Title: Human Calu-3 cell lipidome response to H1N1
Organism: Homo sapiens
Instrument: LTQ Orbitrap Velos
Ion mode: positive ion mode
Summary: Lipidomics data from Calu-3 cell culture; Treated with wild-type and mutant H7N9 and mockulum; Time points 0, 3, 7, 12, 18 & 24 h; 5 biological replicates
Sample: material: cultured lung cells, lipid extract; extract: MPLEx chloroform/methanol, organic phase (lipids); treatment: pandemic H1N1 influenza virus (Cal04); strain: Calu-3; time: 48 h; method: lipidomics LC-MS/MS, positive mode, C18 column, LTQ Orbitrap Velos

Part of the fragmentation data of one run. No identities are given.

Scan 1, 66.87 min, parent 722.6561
(133.0845,2)  (184.0707,100)  (185.0743,25)  (186.0752,10)  (247.2018,2)  (292.2964,2)  (310.3063,4)  (320.3272,3)  (328.3151,2)  (338.3368,4)  (704.6808,3)

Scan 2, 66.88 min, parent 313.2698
(91.0530,1)  (95.0843,12)  (97.0999,4)  (103.0740,2)  (109.0998,8)  (111.1153,1)  (117.0897,1)  (123.1153,5)  (125.1306,1)  (137.1305,2)  (149.0212,1)  (151.1466,1)  (159.1361,1)  (165.1611,1)  (221.2230,1)  (239.2333,4)  (257.2439,13)  (313.2694,100)

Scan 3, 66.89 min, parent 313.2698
(81.0831,15)  (109.0976,22)  (111.0545,6)  (117.1053,2)  (123.0943,18)  (125.1299,8)  (137.1526,16)  (151.1740,7)  (183.0845,2)  (185.1245,3)  (205.0888,4)  (221.1670,11)  (237.2810,4)  (239.2285,86)  (257.2006,100)  (267.2227,4)  (295.2286,11)  (296.2209,6)

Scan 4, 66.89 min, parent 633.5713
(93.0687,2)  (95.0842,9)  (97.1000,6)  (109.0996,6)  (111.1153,2)  (121.0996,6)  (123.1154,3)  (135.1150,2)  (252.2642,4)  (253.2682,3)  (264.2646,44)  (265.2680,33)  (282.2756,8)  (283.2781,5)  (284.2907,2)  (614.6181,3)  (615.6202,4)  (633.5692,100)

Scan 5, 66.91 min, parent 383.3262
(157.0918,4)  (158.0728,3)  (181.1747,4)  (202.2490,3)  (215.2621,5)  (221.1807,5)  (247.1250,5)  (271.2967,4)  (295.1278,6)  (302.8649,4)  (327.0856,100)  (327.9370,9)  (330.2716,8)  (341.3533,7)  (355.3757,5)  (365.2565,5)  (366.0300,8)  (371.9934,3)

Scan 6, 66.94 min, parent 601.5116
(93.0688,15)  (95.0844,64)  (97.1001,20)  (107.0842,14)  (109.0999,42)  (111.1155,11)  (121.0996,30)  (123.1153,25)  (133.0994,10)  (135.1151,27)  (137.1307,12)  (149.1305,16)  (161.1303,9)  (163.1460,10)  (247.2385,9)  (263.2334,19)  (265.2492,22)  (601.5110,100)

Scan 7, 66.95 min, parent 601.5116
(133.1638,11)  (135.0540,20)  (145.0395,16)  (149.1259,11)  (163.0674,25)  (177.1096,15)  (235.1598,13)  (245.1005,21)  (247.1746,19)  (263.2601,79)  (265.2606,100)  (295.3613,11)  (319.2925,97)  (321.2904,30)  (339.4043,23)  (387.4478,11)  (527.5718,66)  (545.5580,60)

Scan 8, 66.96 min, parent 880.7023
(184.0016,100)  (185.0771,10)  (186.0492,9)  (575.6182,5)  (598.5986,6)  (697.7191,9)  (739.0992,11)  (739.8352,41)  (748.6084,6)  (793.5367,6)  (810.3710,4)  (820.4150,7)  (821.6675,79)  (822.5103,9)  (837.6932,7)  (862.4816,15)  (863.5009,7)  (871.8370,8)

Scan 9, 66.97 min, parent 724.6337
(95.0843,49)  (97.0998,21)  (109.0997,43)  (121.0994,22)  (123.1152,24)  (127.1100,32)  (135.1151,20)  (141.1253,20)  (361.2684,32)  (425.3565,83)  (439.3721,83)  (451.3716,100)  (453.3871,42)  (465.3870,36)  (479.4022,48)  (535.4650,17)  (549.4797,49)  (563.4941,98)

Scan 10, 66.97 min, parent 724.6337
(364.2201,20)  (411.4580,6)  (425.4368,44)  (439.3820,56)  (451.3757,48)  (453.4712,38)  (465.3850,25)  (467.5022,10)  (479.4805,27)  (535.5410,11)  (549.4919,31)  (563.5310,100)  (627.6870,8)  (666.5415,27)  (681.5962,19)  (682.5956,16)  (706.4397,7)  (707.6034,39)

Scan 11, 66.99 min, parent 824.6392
(619.7467,3)  (765.6487,100)  (766.7264,3)

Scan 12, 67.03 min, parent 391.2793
(113.0659,23)  (119.0806,7)  (132.9625,9)  (148.9349,89)  (195.1136,14)  (208.2398,9)  (222.1735,23)  (229.2434,9)  (276.2453,9)  (279.1077,79)  (294.3190,100)  (331.1196,42)  (346.9857,21)  (355.3471,30)  (373.1901,64)  (374.1374,32)  (382.3853,18)  (384.0091,14)

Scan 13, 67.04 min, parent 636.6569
(97.0998,3)  (268.2959,100)  (286.3064,22)  (368.3833,27)  (618.6450,65)  (636.6544,6)

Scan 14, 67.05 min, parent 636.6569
(268.2690,29)  (286.3127,8)  (368.4338,5)  (618.7164,100)

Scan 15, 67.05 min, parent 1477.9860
(95.0842,6)  (109.0998,5)  (121.0995,3)  (123.1153,2)  (135.1150,3)  (149.1302,2)  (176.9902,3)  (195.0001,3)  (247.2386,3)  (256.9548,11)  (263.2332,2)  (265.2483,8)  (274.9652,100)  (601.5101,44)  (602.5159,4)  (603.5255,43)  (875.4666,3)

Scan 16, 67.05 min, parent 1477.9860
(601.5660,36)  (602.5729,5)  (603.5915,33)  (857.6636,4)  (859.5398,5)  (873.6992,3)  (875.5342,100)  (876.5287,18)  (877.5193,91)  (878.4054,5)

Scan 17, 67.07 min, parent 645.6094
(93.0689,7)  (95.0843,57)  (97.0999,100)  (107.0841,8)  (109.0998,46)  (111.1153,51)  (121.0995,19)  (123.1152,26)  (125.1308,11)  (135.1148,15)  (137.1305,12)  (149.1303,9)  (151.1462,5)  (163.1460,6)  (165.1613,5)  (319.2944,5)  (389.3728,4)  (645.6009,9)

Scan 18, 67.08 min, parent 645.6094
(149.1205,10)  (233.2936,10)  (275.3252,9)  (301.3429,19)  (307.3549,26)  (309.3120,19)  (345.3763,37)  (363.4009,45)  (373.3994,10)  (375.3808,13)  (377.3914,21)  (389.4198,100)  (391.4385,44)  (459.2172,8)  (586.4316,7)  (587.6765,7)  (627.7110,46)  (628.6332,10)

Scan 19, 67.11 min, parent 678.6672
(617.6048,2)  (619.1821,4)  (621.7394,4)  (622.7269,3)  (623.4733,3)  (642.5340,3)  (643.4664,3)  (660.7709,100)  (661.5338,46)  (662.5974,13)

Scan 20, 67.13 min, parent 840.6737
(373.0290,5)  (392.3585,4)  (446.3884,4)  (510.4576,7)  (515.4055,6)  (584.5355,4)  (613.5967,5)  (667.4579,5)  (684.2711,4)  (695.6019,13)  (711.6805,7)  (781.0134,19)  (781.6636,100)  (802.4620,6)  (821.9678,5)  (822.8314,19)  (823.8304,8)  (831.2177,7)

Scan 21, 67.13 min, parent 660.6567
(95.0844,4)  (97.0999,2)  (109.0998,3)  (121.0997,3)  (135.1149,2)  (252.2652,13)  (253.2686,8)  (264.2650,100)  (265.2685,67)  (282.2752,21)  (283.2787,14)  (292.2959,10)  (293.2995,8)  (397.4180,3)  (643.6497,3)  (660.6503,2)

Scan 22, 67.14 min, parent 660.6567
(264.2206,34)  (265.2240,22)  (282.2994,4)  (283.3527,3)  (292.2471,3)  (293.3105,3)  (425.4938,2)  (631.6866,15)  (643.6819,100)  (644.7657,4)

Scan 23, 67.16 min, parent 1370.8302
(325.2256,14)  (726.2568,17)  (739.7880,14)  (793.7402,22)  (809.9186,19)  (825.5535,16)  (836.8495,16)  (842.5959,13)  (845.6412,16)  (1088.6853,31)  (1119.2623,15)  (1176.6335,18)  (1208.9514,16)  (1276.0060,23)  (1281.4443,28)  (1283.7618,25)  (1351.3947,17)  (1353.0414,100)

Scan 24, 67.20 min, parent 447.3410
(141.0886,57)  (149.0083,5)  (191.0985,3)  (263.1617,3)  (277.0009,3)  (289.1271,100)  (304.1270,3)  (307.2480,29)  (319.2611,5)  (330.1211,3)  (373.1992,3)  (388.1501,4)  (392.4017,3)  (404.1659,5)  (429.3957,38)  (430.3566,7)  (431.2547,5)  (439.0910,17)

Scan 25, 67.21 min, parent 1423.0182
(623.8242,45)  (729.0150,32)  (821.3928,34)  (842.4840,35)  (850.0327,88)  (850.7828,61)  (1103.4681,40)  (1241.8510,31)  (1266.2588,32)  (1272.9119,40)  (1337.7898,36)  (1362.8356,58)  (1372.6666,45)  (1377.5840,46)  (1392.0043,42)  (1404.6761,67)  (1405.4265,100)  (1413.3472,33)

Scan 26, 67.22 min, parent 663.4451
(264.2652,3)  (265.2686,3)  (266.2821,4)  (383.1359,7)  (439.1972,40)  (495.2593,100)  (551.3204,18)

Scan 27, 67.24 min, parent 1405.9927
(609.7605,27)  (776.6831,42)  (782.8750,30)  (990.2062,36)  (1007.9801,28)  (1164.5215,52)  (1243.8693,47)  (1311.1942,29)  (1316.9807,36)  (1330.1460,30)  (1341.4646,40)  (1344.5243,45)  (1345.3442,44)  (1347.6234,30)  (1361.8065,43)  (1369.8839,100)  (1386.1338,49)  (1388.3103,71)

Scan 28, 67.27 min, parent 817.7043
(184.2051,62)  (403.0295,23)  (533.4999,18)  (535.5099,32)  (541.6886,35)  (559.2444,25)  (590.5844,32)  (607.9302,19)  (635.4366,17)  (671.7727,100)  (673.5376,41)  (686.3678,19)  (693.7144,76)  (760.6188,18)  (775.3081,20)  (787.6991,16)  (790.8595,20)  (799.9382,17)

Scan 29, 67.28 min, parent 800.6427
(184.0063,100)  (295.9827,8)  (382.9272,8)  (414.1539,12)  (547.3770,11)  (548.3444,38)  (560.6512,15)  (562.6406,35)  (574.3873,10)  (600.4926,11)  (617.7262,10)  (740.4314,14)  (741.6954,76)  (771.6576,8)  (781.8220,8)  (782.9075,39)  (783.7106,14)  (798.6694,14)

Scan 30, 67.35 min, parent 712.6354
(95.0843,24)  (97.0999,6)  (109.0997,20)  (111.1152,5)  (123.1151,9)  (137.1305,6)  (155.1407,9)  (183.1714,12)  (211.2024,13)  (239.2334,8)  (439.3719,68)  (467.4022,100)  (495.4332,75)  (523.4639,42)  (551.4928,2)
